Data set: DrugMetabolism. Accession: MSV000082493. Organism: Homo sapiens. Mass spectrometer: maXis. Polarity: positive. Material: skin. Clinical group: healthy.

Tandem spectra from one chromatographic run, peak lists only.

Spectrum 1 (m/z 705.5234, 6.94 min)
**20-100%** 365.135	233.174	173.152
**5-20%** 621.413	407.298	366.139	350.263	329.182	303.187	291.214	283.261	175.129	174.072	157.120	117.086	115.110	115.066
**0-5%** 502.346	309.270	227.194	207.007	108.079

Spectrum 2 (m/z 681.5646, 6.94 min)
**20-100%** 681.567	366.137	365.137	337.104
**5-20%** 366.170	338.112	117.088
**0-5%** 513.255	339.121	309.275	233.178	175.131	115.069	108.082

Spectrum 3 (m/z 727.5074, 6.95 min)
**20-100%** 727.508	725.595	309.278
**5-20%** 725.040	685.419	310.285
**0-5%** 725.158	724.183	717.021	707.421	686.447	665.471	664.453	608.409	557.740	553.324	301.725	214.160	211.135	185.134	123.072	101.094

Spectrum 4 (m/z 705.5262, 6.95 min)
**20-100%** 365.137	117.087
**5-20%** 366.141	309.275	291.219	233.171	231.199	228.205	215.148	175.136	173.144	115.108	101.091
**0-5%** 702.619	694.932	503.599	496.335	310.276	283.259	271.161	234.833	99.076

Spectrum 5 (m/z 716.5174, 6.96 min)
**20-100%** 272.199	243.176	231.194	214.153	185.133	173.152	117.087	115.107	81.025
**5-20%** 713.553	663.468	485.350	301.208	272.695	269.716	249.199	235.158	233.171	215.144	176.135	175.132	101.092

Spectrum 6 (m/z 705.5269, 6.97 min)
**20-100%** 365.135	175.132	173.150	117.088	115.108
**5-20%** 366.142	365.181	310.189	309.287	283.265	258.230	233.173	232.179	231.193	174.157	166.126	157.122	118.091	102.091	99.079
**0-5%** 291.218	262.138

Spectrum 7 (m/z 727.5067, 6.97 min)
**20-100%** 727.508	725.590
**5-20%** 725.533	725.027	309.278	173.152
**0-5%** 725.815	725.650	724.567	686.434	685.430	665.469	664.450	608.391	555.383	310.272	301.195	272.190	243.178	185.148	185.135	115.109

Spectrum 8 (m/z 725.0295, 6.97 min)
**20-100%** 725.031	664.453	663.455	607.393	309.284	272.196	173.152
**5-20%** 721.567	685.349	663.382	608.396	566.646	554.338	551.329	496.264	495.261	439.208	385.697	365.155	243.172	214.160	185.135

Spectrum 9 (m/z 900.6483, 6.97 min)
**20-100%** 900.652	897.762	897.669	737.523	727.496	679.468	621.415	563.381	505.341	389.251	273.195
**5-20%** 854.602	853.577	745.946	545.362	504.324	483.341	447.323	261.140	206.131	186.125	101.092

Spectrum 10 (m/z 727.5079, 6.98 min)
**20-100%** 727.507
**5-20%** 725.591	725.537	725.035
**0-5%** 725.851	725.672	684.482	675.469	665.454	664.453	609.387	485.374	309.277	243.175	231.200	195.120	175.129	173.149	133.083	117.085	116.113	115.108

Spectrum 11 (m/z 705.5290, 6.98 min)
**20-100%** 366.138	365.135	233.171	175.133	173.151	117.086	115.108
**5-20%** 703.628	395.135	337.103	310.277	292.218	291.216	283.262	234.174	232.188	176.137	174.159	159.135	118.090	101.092	99.079

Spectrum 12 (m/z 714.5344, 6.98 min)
**20-100%** 369.255	243.175	214.158	185.130	175.133	173.151	173.088	117.087	115.108	81.025
**5-20%** 543.373	485.321	465.347	430.289	429.277	371.233	366.138	301.733	272.199	232.195	174.151	101.087

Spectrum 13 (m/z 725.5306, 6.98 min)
**20-100%** 725.533	723.557	665.450	664.462	663.451	608.394	607.403	551.330	496.265	495.262	439.207	309.279	301.219	244.184	214.157	173.152	117.087	115.109	81.022
**5-20%** 723.509	719.604	115.068

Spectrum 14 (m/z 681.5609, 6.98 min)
**20-100%** 681.562	366.141	365.136	337.106
**5-20%** 367.144	338.108
**0-5%** 625.384	513.255	339.105	309.281	175.130	117.089

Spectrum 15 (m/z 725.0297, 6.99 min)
**20-100%** 725.031	664.454	663.448	607.389	552.327	551.332	231.195	173.150	115.107
**5-20%** 722.540	722.461	721.589	665.448	495.269	439.206	337.109	309.280	243.176	214.155	195.145	175.125	117.086

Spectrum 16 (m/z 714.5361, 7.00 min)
**20-100%** 301.721	272.698	272.197	243.176	233.176	231.198	214.153	195.146	185.132	174.154	173.152	115.108	101.091	81.027
**5-20%** 389.251	369.257	357.708	330.236	309.260	301.216	291.222	117.086

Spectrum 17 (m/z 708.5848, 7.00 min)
**20-100%** 708.583	706.482	706.148	365.136	175.130	173.151	117.088	115.107
**5-20%** 706.820	367.137	366.139	291.212	233.172	115.070
**0-5%** 465.340	349.259	319.180	271.120	217.174	101.090	99.073	87.042

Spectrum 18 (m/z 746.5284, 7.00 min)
**20-100%** 679.453	309.276	233.173	215.144	195.148	186.122	175.131	166.125	157.119	137.104	117.088	115.071	108.082	99.077
**5-20%** 292.220	291.215	279.197	253.843	244.171	215.820	204.156	159.131

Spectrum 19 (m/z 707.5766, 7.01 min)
**20-100%** 707.581	365.136	175.132	173.153	117.086	115.108
**5-20%** 407.303	366.141	291.216	234.174	233.175	231.194	157.121	115.069
**0-5%** 365.186	349.252	215.148	176.132	145.117	137.104	118.091	101.090

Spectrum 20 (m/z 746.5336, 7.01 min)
**20-100%** 447.288	309.279	244.166	233.172	224.168	214.157	214.135	195.149	175.132	173.113	166.124	137.103	117.087	115.070	99.076
**5-20%** 737.503	679.460	310.281	291.216	159.134	157.117	101.093

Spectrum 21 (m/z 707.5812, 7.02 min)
**20-100%** 707.580	365.135	175.131	117.087
**5-20%** 366.137	291.215	233.176	231.196	173.153	145.120	115.107	115.071	101.091	87.038
**0-5%** 349.255	204.151	177.143	176.135	166.125	137.106	116.109	99.076

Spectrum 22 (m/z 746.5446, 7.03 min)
**20-100%** 679.466	563.383	309.290	273.186	234.176	233.171	215.141	186.123	175.131	157.102	137.104	117.085	115.108	115.071	108.082	99.076	87.039
**5-20%** 389.253	291.221	174.154	116.078	101.092

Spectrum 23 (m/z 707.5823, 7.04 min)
**20-100%** 707.580	365.135
**5-20%** 366.142	291.211	233.174	231.193	175.131	173.153	137.103	117.087	115.107
**0-5%** 650.788	563.364	562.341	310.283	292.214	234.190	176.135	118.091	116.075	115.071	108.083

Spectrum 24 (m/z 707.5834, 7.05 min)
**20-100%** 707.582	365.137
**5-20%** 366.137	291.217	233.172	175.133	173.151	117.086	115.109
**0-5%** 705.540	599.434	433.134	309.279	262.197	232.182	223.102	166.125	159.128	157.120	137.105	115.072	77.053

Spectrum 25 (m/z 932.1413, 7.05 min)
**20-100%** 932.146	930.626
**5-20%** 930.196	930.146	929.677	929.172	929.141	888.998	812.963	623.422	505.331	480.449	477.230	467.305	360.251	331.234	272.170	262.159	200.989	186.122	159.138	117.091

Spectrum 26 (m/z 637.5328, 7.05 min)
**20-100%** 637.536
**5-20%** 635.443	457.300	423.384	405.357	337.100	325.196	189.164	166.143	99.076
**0-5%** 635.598	618.521	596.593	402.358	325.168	311.297	295.153	265.107	251.036	217.142	159.138	117.953

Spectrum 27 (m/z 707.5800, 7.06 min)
**20-100%** 707.579	365.135
**5-20%** 366.135	175.130	173.151	117.088	115.108
**0-5%** 705.458	367.142	302.209	291.221	273.186	233.168	204.151	175.161	174.147	166.126	157.121	137.102	115.070	87.040	83.083

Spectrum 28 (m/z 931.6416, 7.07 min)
**20-100%** 931.641
**5-20%** 929.671	929.232	929.158	928.705	921.576	737.502	621.377	500.370	339.723	186.122	101.093
**0-5%** 928.085	793.516	778.528	621.428	563.623	295.230	244.162	157.099	137.114	97.063

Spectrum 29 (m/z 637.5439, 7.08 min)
**20-100%** 637.539
**5-20%** 634.417	337.104	325.200
**0-5%** 634.461	548.303	375.224	321.106	311.291	310.285	309.278	261.138	244.170	237.068	232.126	223.113	217.098	193.123	191.129	191.020	133.973	83.084

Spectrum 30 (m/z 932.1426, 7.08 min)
**20-100%** 932.145
**5-20%** 930.174	929.665	929.154
**0-5%** 928.607	911.619	796.542	737.499	680.473	603.407	447.285	389.237	373.022	327.183	323.000	233.174	206.144	175.130	157.120	152.118	101.093	81.025

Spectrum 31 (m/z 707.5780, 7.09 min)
**20-100%** 707.577	365.137
**5-20%** 366.145	233.175	117.087
**0-5%** 692.683	651.139	367.147	310.286	291.208	291.150	235.123	196.138	186.123	175.127	157.119	155.112	137.105	111.065	108.081	99.083	87.037

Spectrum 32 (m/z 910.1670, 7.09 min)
**20-100%** 407.301	349.259	320.239	291.217	262.195	233.175	204.152	195.145	175.131	159.134	157.120	117.087	115.071	101.090	99.077
**5-20%** 541.390	523.393	483.352	367.267	231.162	173.120	87.037

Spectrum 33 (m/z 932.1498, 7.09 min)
**20-100%** 932.145
**5-20%** 930.642	929.674	929.173
**0-5%** 930.162	928.620	925.046	848.022	795.536	737.506	679.460	621.424	563.400	563.361	505.347	447.295	387.236	234.184	186.120	175.133	158.131	157.121

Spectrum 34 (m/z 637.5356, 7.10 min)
**20-100%** 637.538
**0-5%** 635.749	635.554	635.525	634.414	567.449	504.314	365.132	337.114	326.205	325.200	311.278	309.279	304.221	244.166	235.159	217.104	195.172	178.976	113.054	101.098	99.079

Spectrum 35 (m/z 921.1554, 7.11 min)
**20-100%** 917.628	917.125	853.580	795.549	737.499	679.459	621.423	563.384	505.337	447.298	389.253	331.228	302.204	291.214	273.187	244.164	215.146	186.122	175.132	117.085	101.092	99.076

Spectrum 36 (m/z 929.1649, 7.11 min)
**20-100%** 929.164	927.191	911.601	853.590	737.506	713.950	679.460	621.405	563.383	552.436	505.336	483.359	447.311	340.243	328.749	320.224	302.687	123.079
**5-20%** 854.582	476.333	191.183	175.127

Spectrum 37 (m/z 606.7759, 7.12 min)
**20-100%** 291.215	261.118	233.171	204.153	175.131	137.106	117.088	108.082	99.077
**5-20%** 604.403	585.300	367.273	365.135	337.109	307.203	224.166	195.145	176.135	166.126	157.116	115.075	87.041

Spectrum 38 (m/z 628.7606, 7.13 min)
**20-100%** 628.763
**5-20%** 621.398	603.897	574.547	410.290	408.278	390.264	329.703	311.150	291.145	271.162	261.100	252.822	232.113	215.148	213.117	193.771	191.976	166.123	137.109	123.074	117.085

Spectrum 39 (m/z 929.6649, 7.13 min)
**20-100%** 929.667	795.543	621.421	563.377	389.254	233.183	186.124	175.129	157.118
**5-20%** 927.185	870.169	818.528	564.379	447.287	447.260	302.211	215.139	177.120	157.102	117.086	99.078	81.023

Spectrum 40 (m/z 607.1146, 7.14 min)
**20-100%** 605.509	233.174	204.149	175.129	166.126	137.101	117.087	115.071	108.083
**5-20%** 605.402	587.556	541.397	483.360	407.353	367.265	338.240	291.217	224.160	157.118	151.144	99.080	87.038

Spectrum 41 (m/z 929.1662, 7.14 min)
**20-100%** 929.176	795.535	389.251	273.185	186.121	175.131	157.102	117.089
**5-20%** 921.152	822.705	796.536	737.506	621.403	564.384	563.382	447.293	356.923	337.750	332.245	331.216	302.201	79.893

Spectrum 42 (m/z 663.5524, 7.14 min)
**20-100%** 663.551
**5-20%** 661.546	607.390	552.324	551.319	495.270	327.078	284.259
**0-5%** 661.589	661.506	608.406	553.331	542.315	439.208	384.142	366.147	351.220	338.108	283.293	283.261	279.233	274.068

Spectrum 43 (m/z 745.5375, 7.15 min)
**20-100%** 349.256	309.281	291.215	272.193	243.173	233.175	214.153	204.146	195.148	185.131	175.130	173.150	159.135	137.102	117.086	108.081	87.039	81.027
**5-20%** 425.308	231.196	166.130	101.089

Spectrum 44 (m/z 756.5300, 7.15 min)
**20-100%** 756.525
**5-20%** 754.555	754.052	753.593	752.608	496.329	467.796	409.773	351.229	331.211	247.834	214.149	186.125	173.147	157.126
**0-5%** 754.616	554.374	438.278	397.287	389.269	309.285	166.132

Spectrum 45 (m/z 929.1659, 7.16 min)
**20-100%** 929.163	796.541	679.467	117.087
**5-20%** 927.189	925.158	913.319	912.066	738.512	737.510	680.461	621.420	563.381	505.331	447.293	389.256	273.189	206.138	186.124	179.069	175.130	137.105

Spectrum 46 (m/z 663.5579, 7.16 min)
**20-100%** 663.551
**5-20%** 607.356
**0-5%** 661.511	661.467	660.627	659.881	612.030	609.383	608.399	551.350	496.251	495.265	376.694	365.131	343.207	322.722	309.274	273.205	195.804	181.085	169.046	87.075

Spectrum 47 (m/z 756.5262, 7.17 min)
**20-100%** 756.531
**5-20%** 754.552	754.048	753.610	554.859	380.246	364.244	214.152	185.129	115.108	81.025
**0-5%** 679.469	467.809	445.233	409.276	389.245	304.226	235.158	231.194	175.135	173.153	157.116

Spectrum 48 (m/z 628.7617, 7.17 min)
**20-100%** 628.756
**5-20%** 627.111	597.310	487.320	415.244	358.716	283.265	233.130	186.124	81.027
**0-5%** 584.004	447.299	329.695	249.065	233.175	193.780	183.076	177.125	175.129	166.128	137.097	108.082

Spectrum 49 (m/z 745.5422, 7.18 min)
**20-100%** 301.222	291.216	272.195	244.166	243.168	233.173	231.192	214.151	185.133	175.128	173.149	166.126	137.100	117.089	115.107	81.026
**5-20%** 487.321	309.282	271.220	195.149	115.072	108.084

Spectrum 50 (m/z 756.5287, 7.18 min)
**20-100%** 756.527
**5-20%** 754.616	754.551	754.054	753.612	752.607	243.175
**0-5%** 582.388	554.892	447.289	438.785	291.221	272.198	267.846	248.163	206.135	186.121	175.127	157.120	157.098	115.106	101.089

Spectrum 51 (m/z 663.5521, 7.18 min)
**20-100%** 663.552
**5-20%** 607.390	551.331
**0-5%** 661.517	608.394	552.341	505.893	485.330	446.248	409.274	383.146	352.098	340.307	312.128	305.142	301.177	284.260	281.242	259.248	227.186	187.013	175.134

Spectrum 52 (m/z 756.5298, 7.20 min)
**20-100%** 756.527
**5-20%** 754.559	754.051	173.153	117.087
**0-5%** 753.602	583.894	496.335	467.311	445.217	389.251	383.273	371.244	310.222	305.875	291.159	206.143	186.126	159.135	115.107	115.070	113.064

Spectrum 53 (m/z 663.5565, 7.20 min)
**20-100%** 663.554
**5-20%** 495.268
**0-5%** 661.623	617.990	608.401	552.328	551.334	521.372	497.280	496.263	496.004	492.312	385.071	345.124	323.149	310.914	309.275	305.138	292.223	251.046	201.073	181.080

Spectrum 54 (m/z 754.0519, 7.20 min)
**20-100%** 754.055	752.530	751.606	751.529	525.349	505.334	496.330	447.281	437.271	389.258	380.243	369.261	292.949	273.188	272.196	214.158	175.131	173.153	117.086	115.106
**5-20%** 371.241	344.923

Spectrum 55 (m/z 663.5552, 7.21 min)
**20-100%** 663.553
**0-5%** 661.494	633.751	607.394	581.298	551.492	551.339	495.269	430.357	427.301	407.404	344.904	339.140	311.308	309.280	298.255	245.122	223.874	221.035	214.024	203.145	123.039

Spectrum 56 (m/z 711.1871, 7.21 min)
**20-100%** 709.585	708.581	707.578	366.138	365.135	262.193	215.145	117.086
**5-20%** 707.487	505.344	447.289	389.243	367.144	331.228	298.896	233.174	215.168	214.138	186.121	175.131	157.118	137.101

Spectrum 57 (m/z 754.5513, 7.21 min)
**20-100%** 754.545	751.599	628.889	421.234	409.761	388.789	380.742	337.200	309.276	261.710	248.832	243.173	231.199	224.170	217.101	186.120	177.118	117.086
**5-20%** 438.289	379.262	261.052	253.190

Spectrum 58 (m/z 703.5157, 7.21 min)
**20-100%** 365.136	309.280	233.177	175.131	157.120	117.088
**5-20%** 385.193	349.263	337.108	310.286	292.220	291.219	267.012	262.202	234.178	215.163	195.083	176.137	166.123	159.121	99.074	89.047

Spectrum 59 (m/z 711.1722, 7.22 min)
**20-100%** 708.584	707.575	366.138	365.134	175.131	117.086
**5-20%** 709.593	707.495	476.331	456.330	389.254	367.144	302.224	273.192	233.171	224.171	215.142	196.145	186.122	137.105	115.078	81.027

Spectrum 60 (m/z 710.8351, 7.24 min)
**20-100%** 708.576	707.577	366.140	365.137
**5-20%** 708.495	707.487	447.288	418.294	389.252	337.107	317.893	273.191	233.170	215.149	175.130	159.135	137.103	117.086	115.069	108.081	101.094	99.076
